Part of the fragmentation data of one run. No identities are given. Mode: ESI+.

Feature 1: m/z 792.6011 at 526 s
strong (>30%): 130.161
medium (5-30%): 129.160 131.162 134.107 136.117 158.972 229.009 243.951 262.177 310.831 362.933 383.186 417.274 419.330 453.178 454.010 459.314 496.273 551.332 607.386 609.795 622.427 669.448 677.438 685.438 685.533 789.545 790.566

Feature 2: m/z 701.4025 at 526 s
strong (>30%): 158.963 226.948 310.845 351.188 450.012 461.257 699.504
medium (5-30%): 129.991 148.122 156.983 184.892 226.902 257.053 265.957 283.266 298.994 312.311 320.171 343.122 382.240 439.143 459.318 528.329 530.254 545.417 589.373 625.425 641.606

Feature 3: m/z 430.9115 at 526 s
strong (>30%): 124.989 135.122 156.996 182.897 184.894 190.023 225.965 226.944 243.077 287.151 311.298 312.296 313.299 316.188 339.134 369.335 398.981 429.330
medium (5-30%): 158.957 276.112 284.288 303.097 307.154 307.824 310.214 429.103 429.256 429.301

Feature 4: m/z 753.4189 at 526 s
strong (>30%): 685.432 686.448
medium (5-30%): 107.966 126.001 158.969 197.976 201.925 215.133 226.950 269.727 275.085 277.162 299.062 308.341 320.891 327.085 372.893 423.260 439.193 458.112 469.949 538.324 595.169 595.397 644.418 662.622 750.534 751.509

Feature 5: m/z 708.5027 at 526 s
strong (>30%): 226.952 264.937 383.144 439.210 495.264 496.267 497.275 551.323 552.330 607.391 608.394 664.454 697.209 705.498 706.490 708.498
medium (5-30%): 135.006 148.037 197.972 207.865 272.204 311.291 424.034 439.464 495.170 592.502 687.479 689.468

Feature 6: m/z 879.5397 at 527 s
strong (>30%): 217.105
medium (5-30%): 158.964 160.045 213.138 214.132 215.088 218.109 226.951 266.962 320.869 340.330 342.223 403.010 469.906 471.100 511.774 542.274 685.434 686.429 815.595 877.636
weak (<5%): 107.970 129.987 209.953 219.121 598.816 875.685 877.571

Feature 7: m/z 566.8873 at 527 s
strong (>30%): 158.965 226.952 563.377 564.380
medium (5-30%): 103.033 149.170 197.064 242.243 242.962 243.962 267.268 271.138 282.268 282.301 283.268 311.280 321.140 371.164 374.220 471.340 493.387 497.258 515.369 537.313 563.866 564.627 564.658 565.306

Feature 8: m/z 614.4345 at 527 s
strong (>30%): 614.437
medium (5-30%): 107.968 109.090 158.964 165.131 175.955 197.078 199.092 226.953 255.230 265.092 268.976 284.315 316.117 347.342 384.157 390.113 390.187 391.208 419.045 424.297 503.316 562.869 610.882 611.955 612.339 612.424 612.906

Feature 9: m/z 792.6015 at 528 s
strong (>30%): 130.159
medium (5-30%): 96.051 109.100 116.876 124.085 127.078 131.060 131.163 132.101 135.107 158.965 205.082 215.092 226.954 324.191 353.179 355.299 463.436 507.242 551.323 557.119 607.842 685.438 686.435 687.480 745.723 789.546 790.567

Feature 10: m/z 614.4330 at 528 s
strong (>30%): 135.002 611.429 612.769 614.436
medium (5-30%): 119.910 168.000 175.956 186.884 220.937 240.962 243.941 258.107 264.931 283.259 310.298 312.293 452.249 499.939 502.308 503.291 503.334 510.335 577.345 592.236 611.304 611.395 612.434 612.719

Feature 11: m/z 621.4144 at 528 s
strong (>30%): 129.987 618.468 621.419
medium (5-30%): 122.098 152.087 158.963 173.074 174.938 216.917 217.948 230.929 242.950 258.238 265.832 282.282 311.295 312.298 340.360 357.159 371.160 386.267 420.224 475.272 491.325 517.803 520.783 619.449 619.502

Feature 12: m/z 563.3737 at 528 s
strong (>30%): 158.964 561.393 563.377
medium (5-30%): 159.065 168.941 184.890 218.015 226.952 252.880 259.164 273.174 281.297 313.145 315.244 346.779 357.145 358.156 371.162 371.457 372.179 373.159 401.247 411.312 427.361 492.544 542.693 560.512 561.517

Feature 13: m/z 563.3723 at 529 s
strong (>30%): 158.966 561.404 563.380
medium (5-30%): 162.957 184.890 185.890 192.087 193.095 199.056 226.953 227.152 240.953 250.742 281.300 282.293 304.301 310.307 357.140 367.216 413.232 425.508 429.178 451.323 504.570 546.055 549.642 560.499 561.504

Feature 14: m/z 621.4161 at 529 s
strong (>30%): 619.430 621.420
medium (5-30%): 107.977 129.989 184.884 226.948 243.956 265.970 281.731 283.263 297.279 307.252 311.304 318.213 323.353 352.793 371.170 418.228 462.995 465.281 504.427 533.455 535.309 590.862 618.038 618.483 618.640 618.830

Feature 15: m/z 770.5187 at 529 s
strong (>30%): 108.081 109.079 195.069 197.980 226.955 439.211 551.326 746.784
medium (5-30%): 120.985 129.991 170.967 214.967 218.924 260.945 294.937 296.982 303.895 345.283 362.930 363.909 413.252 436.212 439.344 440.170 498.943 602.428 670.887 678.321

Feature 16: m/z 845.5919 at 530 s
strong (>30%): 135.004 184.115 226.953 279.088 843.641 845.604
medium (5-30%): 150.098 158.962 186.129 186.221 189.137 207.109 218.922 282.105 284.933 371.158 439.149 443.165 449.215 479.038 495.270 497.318 673.467 674.487 686.432 808.014 841.574 843.598

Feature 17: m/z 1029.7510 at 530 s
strong (>30%): 199.079 226.950 305.107 323.145 333.095 351.110 1029.753
medium (5-30%): 182.201 221.976 245.080 273.987 282.941 295.119 306.123 311.942 352.903 418.176 453.172 537.187 549.862 615.364 622.876 858.637 859.639 969.689 1026.638 1027.705 1027.795

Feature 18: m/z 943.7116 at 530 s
strong (>30%): 226.954 831.605 832.578 941.693 943.723
medium (5-30%): 148.105 158.967 243.947 247.128 270.975 273.174 280.966 281.146 281.203 284.235 297.109 320.874 401.931 427.238 430.928 433.179 439.369 459.392 602.374 637.918 671.192 741.556 843.039

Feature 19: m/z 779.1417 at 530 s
strong (>30%): 122.099 777.589
medium (5-30%): 118.126 129.987 150.977 158.968 184.890 189.013 226.946 282.904 311.292 317.074 329.162 336.147 371.163 398.259 403.179 410.276 422.909 447.913 448.182 539.184 614.451 643.495 685.707 737.410 776.510 779.150

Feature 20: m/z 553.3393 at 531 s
strong (>30%): 441.219 497.282 498.287 550.627
medium (5-30%): 129.984 135.993 196.021 208.957 213.007 226.948 259.131 271.118 298.356 299.284 307.130 309.135 351.155 381.179 438.309 441.258 442.210 483.202 510.559 511.356 518.338 518.632 551.357 551.633

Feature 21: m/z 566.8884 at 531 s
strong (>30%): 158.965 226.953 563.382
medium (5-30%): 129.984 156.951 174.977 192.943 198.972 281.299 283.289 310.312 317.091 327.222 327.337 356.298 369.201 382.268 403.378 403.674 468.083 483.333 499.320 535.281 535.313 544.400 561.241 564.381 565.331

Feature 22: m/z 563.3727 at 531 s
strong (>30%): 137.838 140.953 149.095 155.069 158.962 167.975 199.174 217.105 224.209 224.871 226.954 272.191 275.243 281.301 282.268 282.302 304.950 331.209 393.162 400.195 429.318 459.310 487.209 495.366 509.890 550.608 560.509 561.392

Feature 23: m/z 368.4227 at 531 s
strong (>30%): 170.967 171.126 177.071 178.116 182.204 183.102 184.884 195.000 199.964 212.853 263.123 266.163 273.947 284.295 324.330 337.143 338.145 341.215 347.309 350.197 351.136 356.185 366.186 366.274

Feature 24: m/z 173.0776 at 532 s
strong (>30%): 101.925 115.050 116.066 127.058 130.071 143.055 143.076 147.089 156.081 158.098 159.095 159.127 160.098 171.115
medium (5-30%): 117.060 148.110 150.979 154.059 157.080

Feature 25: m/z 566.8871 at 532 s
strong (>30%): 108.049 121.101 125.109 135.004 158.965 217.084 226.953 227.947 255.937 282.276 310.315 311.315 313.331 331.299 389.885 459.096 462.330 563.379 563.884 564.373 564.489 565.322
medium (5-30%): 100.099 283.245 301.232 485.115 523.365 565.128

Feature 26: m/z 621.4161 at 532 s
strong (>30%): 619.437 621.412
medium (5-30%): 140.064 149.959 152.106 165.991 217.052 226.951 239.956 243.952 257.139 269.243 270.974 274.075 309.324 310.313 310.343 316.896 340.360 356.087 387.355 394.062 453.408 486.260 507.061 618.355 619.599 619.912

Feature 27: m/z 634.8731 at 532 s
strong (>30%): 111.120 135.008 158.963 159.967 164.926 169.041 198.063 226.954 249.159 259.913 260.980 270.984 281.249 283.263 306.171 307.063 311.298 351.318 359.226 364.983 485.321 548.382 626.934 631.452 632.462 632.598 632.899
medium (5-30%): 621.747

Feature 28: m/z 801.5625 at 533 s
strong (>30%): 136.114 158.966 189.086 226.944 465.231 543.345 769.585 798.677 798.862 801.565
medium (5-30%): 135.004 137.110 243.123 243.949 247.049 255.110 277.162 294.930 362.914 391.845 447.212 451.888 472.485 501.849 541.820 583.957 706.864 733.554

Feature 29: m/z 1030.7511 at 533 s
strong (>30%): 226.951 259.105 265.963 271.098 305.108 333.089 351.109 858.636 917.623 970.745 1030.755
medium (5-30%): 149.063 158.968 184.884 212.975 287.094 315.084 334.107 339.163 352.114 352.901 362.232 507.147 745.503 857.592 1026.699 1027.011 1027.750

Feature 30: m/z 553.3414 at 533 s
strong (>30%): 550.636 551.356 551.629
medium (5-30%): 107.970 129.980 147.989 167.065 173.936 181.050 216.905 219.115 242.949 288.167 292.917 298.350 299.354 311.298 313.183 441.195 482.160 489.297 496.482 497.277 509.314 510.311 550.336 551.485 551.592

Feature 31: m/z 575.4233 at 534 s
strong (>30%): 575.432
medium (5-30%): 100.117 129.987 139.041 177.127 197.979 203.095 215.057 238.162 282.281 319.363 320.873 333.182 349.184 351.172 371.169 372.186 385.176 388.754 459.502 463.299 464.311 465.323 469.320 505.347 540.320 571.820 573.389

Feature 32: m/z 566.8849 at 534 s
strong (>30%): 158.962 226.953 564.385
medium (5-30%): 122.924 126.930 140.958 160.963 164.013 175.125 197.115 199.066 216.914 261.118 273.104 282.272 282.951 283.252 292.937 294.926 310.301 326.200 371.165 481.296 519.221 530.658 535.303 563.380 564.622

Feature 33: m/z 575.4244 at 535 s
strong (>30%): 463.305 575.427
medium (5-30%): 129.987 158.020 170.959 173.139 184.897 218.915 224.215 239.059 241.178 255.240 265.961 281.095 371.127 371.164 417.299 464.316 465.288 466.259 495.440 496.313 520.319 572.328 573.329 573.391 573.426 573.529

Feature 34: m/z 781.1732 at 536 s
strong (>30%): 113.006 122.094 123.025 132.988 139.074 226.955 237.983 252.130 263.093 267.997 282.950 287.985 315.208 323.287 371.165 442.883 450.387 466.779 508.124 620.319 674.861 696.436 714.435 778.200 778.433 779.217 779.422 779.513

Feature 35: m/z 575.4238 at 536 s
strong (>30%): 575.426
medium (5-30%): 137.060 158.964 179.034 238.951 284.805 286.281 298.158 305.948 312.282 351.179 357.218 371.157 423.252 426.217 430.295 463.293 463.305 464.307 465.301 501.327 509.372 531.364 573.352 573.390 573.432 573.476 573.528

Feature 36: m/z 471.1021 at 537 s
strong (>30%): 116.053 129.988 172.117 469.398
medium (5-30%): 106.068 143.992 158.967 164.053 173.123 190.056 200.863 203.123 215.089 217.069 265.183 286.036 287.035 289.127 337.179 342.260 368.344 393.134 397.161 422.421 468.391 469.104 469.346 469.370

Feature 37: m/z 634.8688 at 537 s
strong (>30%): 130.168 158.964 226.951 283.262 311.294
medium (5-30%): 122.137 200.950 216.234 216.917 254.881 265.966 275.755 292.971 312.299 360.907 361.134 361.868 368.891 371.157 385.183 402.207 409.126 409.187 526.799 601.429 631.567 632.458 632.924

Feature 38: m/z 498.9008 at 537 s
strong (>30%): 156.144 158.966 172.088 184.995 216.135 226.952 253.136 413.194 496.322
medium (5-30%): 138.130 160.862 214.118 244.102 292.168 317.126 354.095 357.158 378.285 421.493 459.361 479.171 497.369
weak (<5%): 312.197 464.260

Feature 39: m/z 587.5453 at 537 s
strong (>30%): 128.952 139.074 197.978 219.182 226.956 276.231 283.267 310.305 312.282 475.301 536.837 551.331 584.390 584.879 585.460 585.479 585.908 587.546
medium (5-30%): 129.989 162.944 167.835 219.100 355.149 385.191 418.247 421.902 545.370 585.394

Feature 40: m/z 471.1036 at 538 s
strong (>30%): 116.052 129.988 172.119 184.893 189.020 469.329
medium (5-30%): 117.055 128.144 128.963 129.142 135.001 154.096 170.104 197.973 214.060 236.044 255.991 256.979 260.119 276.169 286.053 315.148 337.402 359.823 362.201 383.143 427.274 469.392

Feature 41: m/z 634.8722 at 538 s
strong (>30%): 158.965 226.953
medium (5-30%): 173.079 184.889 198.963 222.080 224.907 249.200 254.252 282.964 283.254 287.127 296.984 311.298 326.301 327.337 329.253 354.328 371.161 475.310 564.253 565.403 565.455 577.396 598.393 631.434 631.858 632.423

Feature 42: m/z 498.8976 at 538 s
strong (>30%): 158.964 172.117 184.892 223.066 226.960 328.097 367.280 454.312 495.839 496.344
medium (5-30%): 122.128 123.113 176.799 228.955 230.082 277.188 315.205 343.181 345.090 447.255 497.351
weak (<5%): 412.341

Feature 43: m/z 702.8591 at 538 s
strong (>30%): 158.962 226.953 240.962 362.932
medium (5-30%): 113.851 159.970 184.892 190.122 227.953 265.960 270.234 291.885 294.937 296.871 297.001 328.927 341.855 363.183 371.163 393.892 417.372 425.306 447.280 502.072 576.412 645.924 680.291 700.239

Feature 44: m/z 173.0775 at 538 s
strong (>30%): 107.079 129.053 157.085 158.095 159.092 160.099 171.108
medium (5-30%): 129.074 131.090 144.082 145.083 155.061

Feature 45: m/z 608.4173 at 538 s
strong (>30%): 608.420
medium (5-30%): 135.011 147.065 158.963 163.005 175.117 184.885 200.952 221.080 227.971 252.055 255.228 265.958 267.001 294.928 310.310 329.183 335.201 337.845 346.234 421.027 442.301 515.098 518.151 554.336 605.346 605.450 606.402

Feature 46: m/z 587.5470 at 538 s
strong (>30%): 306.125 311.315 328.328 504.260 584.894 585.325 587.553
medium (5-30%): 95.084 107.966 108.959 142.123 204.951 216.926 226.965 265.962 284.264 362.190 386.302 418.249 420.199 420.252 429.297 474.304 530.376 555.860 573.548 584.371 585.389

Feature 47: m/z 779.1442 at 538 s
strong (>30%): 107.964 146.976 158.968 163.025 167.014 212.020 216.919 226.951 268.953 282.947 369.128 406.859 431.332 482.353 543.861 590.411 625.421 634.898 708.469 744.386 756.818 777.379 777.558 777.598 779.141
medium (5-30%): 265.958 430.915 660.502

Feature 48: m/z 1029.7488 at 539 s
strong (>30%): 226.950 305.101 333.101 351.108 1029.756
medium (5-30%): 139.069 150.979 232.149 242.922 261.114 281.162 282.964 294.940 317.105 323.117 410.867 447.890 488.884 501.325 533.068 668.897 746.483 788.534 857.614 917.643 969.734 1025.757 1026.761

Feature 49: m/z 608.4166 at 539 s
strong (>30%): 608.424
medium (5-30%): 129.985 135.004 158.964 186.895 191.998 197.967 216.935 224.242 226.954 259.083 265.968 270.977 283.266 299.067 317.084 333.067 334.066 355.067 377.972 441.193 454.435 535.829 576.474 605.412 606.415 606.723 606.890

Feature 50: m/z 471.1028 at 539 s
strong (>30%): 116.052 116.080 172.116 215.139 288.049 411.174
medium (5-30%): 107.966 114.877 128.140 129.987 146.819 158.974 173.125 174.114 210.072 242.097 270.025 284.023 285.034 286.043 296.816 321.148 329.176 345.238 385.180 437.718 468.790 469.332

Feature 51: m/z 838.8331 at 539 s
strong (>30%): 226.952 362.928
medium (5-30%): 108.899 150.855 158.965 159.970 189.103 195.848 216.925 223.096 225.101 227.954 252.867 253.907 279.090 294.947 320.139 329.017 364.942 385.192 387.904 469.363 486.910 499.903 543.968 634.904 752.914 768.603

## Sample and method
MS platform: maXis
Study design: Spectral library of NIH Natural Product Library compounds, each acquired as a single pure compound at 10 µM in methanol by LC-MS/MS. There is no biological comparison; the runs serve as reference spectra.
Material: natural product library compound MLS000728598
Run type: standard
Method: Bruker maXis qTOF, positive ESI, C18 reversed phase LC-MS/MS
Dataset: NIH Natural Products Library
